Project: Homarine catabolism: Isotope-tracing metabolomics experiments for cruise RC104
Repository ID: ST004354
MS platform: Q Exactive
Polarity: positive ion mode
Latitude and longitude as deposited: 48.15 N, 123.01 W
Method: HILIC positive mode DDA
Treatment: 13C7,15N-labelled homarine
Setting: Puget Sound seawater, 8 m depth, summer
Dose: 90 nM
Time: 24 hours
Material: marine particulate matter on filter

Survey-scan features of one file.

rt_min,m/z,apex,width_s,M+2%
11.17,214.943,4.0e4,9,-
11.17,112.076,3.9e4,55,-
11.17,91.123,2.5e4,6,-
11.17,216.940,2.5e4,7,-
11.17,233.872,2.1e4,7,-
11.17,173.916,1.8e4,10,-
11.17,231.875,1.8e4,7,-
11.17,197.116,1.6e4,16,-
11.17,129.097,1.6e4,6,-
11.17,175.913,1.5e4,7,-
11.17,238.018,1.2e4,7,-
11.17,200.962,1.1e4,17,-
11.17,293.930,1.1e4,16,-
11.17,310.862,9.4e3,6,-
11.17,161.063,8.7e3,10,-
11.17,123.049,8.3e3,38,-
11.17,244.118,7.9e3,57,-
11.17,291.933,7.7e3,14,-
11.20,82.945,4.3e4,9,-
11.20,96.922,2.1e4,7,-
11.20,104.024,1.8e4,7,-
11.20,138.906,1.3e4,7,-
11.20,140.903,8.4e3,6,-
11.20,191.010,7.7e3,14,-
11.20,121.974,7.5e3,23,-
11.22,155.950,2.2e4,10,-
11.22,214.974,2.1e4,4,-
11.22,155.087,2.0e4,18,-
11.22,230.952,1.3e4,6,-
11.22,164.029,1.2e4,17,-
11.22,196.977,1.0e4,6,-
11.22,161.092,9.9e3,23,-
11.22,157.947,7.7e3,14,-
11.25,220.118,3.7e4,21,-
11.25,220.919,2.5e4,10,-
11.25,183.160,2.1e4,99,-
11.25,221.922,2.0e4,10,-
11.25,220.888,2.0e4,10,-
11.25,180.073,1.8e4,16,-
11.25,161.999,1.0e4,11,-
11.25,154.916,9.8e3,9,-
11.25,213.095,7.2e3,13,-
11.25,122.970,6.6e3,14,-
11.25,75.094,6.3e3,14,-
11.25,76.076,6.3e3,10,-
11.27,186.944,4.3e4,13,-
11.27,268.893,2.3e4,10,-
11.27,175.071,2.3e4,20,-
11.27,102.055,1.5e4,27,-
11.27,303.903,1.5e4,13,-
11.27,260.912,1.3e4,9,-
11.27,154.948,1.1e4,11,-
11.27,224.071,7.2e3,12,-
11.27,284.867,6.9e3,8,-
11.27,223.037,6.2e3,8,-
11.27,197.972,6.1e3,6,-
11.29,236.897,2.2e4,11,-
11.29,246.110,2.2e4,17,-
11.29,261.946,2.0e4,11,-
11.29,302.869,1.2e4,11,-
11.29,139.988,9.6e3,65,-
11.29,99.044,9.6e3,16,-
11.29,202.918,8.8e3,10,-
11.29,259.010,8.7e3,14,-
11.29,343.895,7.6e3,10,-
11.29,309.925,7.5e3,21,-
11.29,327.918,7.4e3,7,-
11.29,167.047,6.1e3,18,-
11.32,117.114,3.5e4,69,-
11.32,181.028,1.4e4,22,-
11.32,140.002,1.2e4,13,-
11.32,184.003,1.1e4,65,-
11.32,115.095,1.1e4,74,-
11.32,227.976,8.2e3,24,-
11.32,186.100,6.5e3,15,-
11.34,218.139,3.0e4,18,-
11.34,146.081,1.8e4,31,-
11.34,269.105,1.2e4,15,-
11.34,203.961,1.2e4,22,-
11.34,242.115,1.2e4,14,-
11.34,106.972,1.0e4,66,-
11.34,138.066,6.4e3,23,-
11.37,219.134,1.6e4,18,-
11.37,269.933,1.4e4,21,-
11.37,230.090,9.9e3,17,-
11.37,114.066,8.5e3,22,-
11.37,234.185,8.2e3,152,-
11.37,165.001,6.9e3,11,-
11.39,190.119,2.1e4,12,-
11.39,285.144,1.8e4,21,-
11.39,180.978,1.2e4,18,-
11.39,184.073,1.1e4,14,-
11.39,215.146,1.0e4,18,-
11.39,192.009,1.0e4,17,-
11.39,209.978,9.9e3,24,-
11.39,128.118,8.3e3,78,-
11.39,403.193,7.9e3,21,-
11.39,219.017,6.8e3,15,-
11.39,207.987,6.7e3,22,-
11.39,267.011,6.3e3,10,-
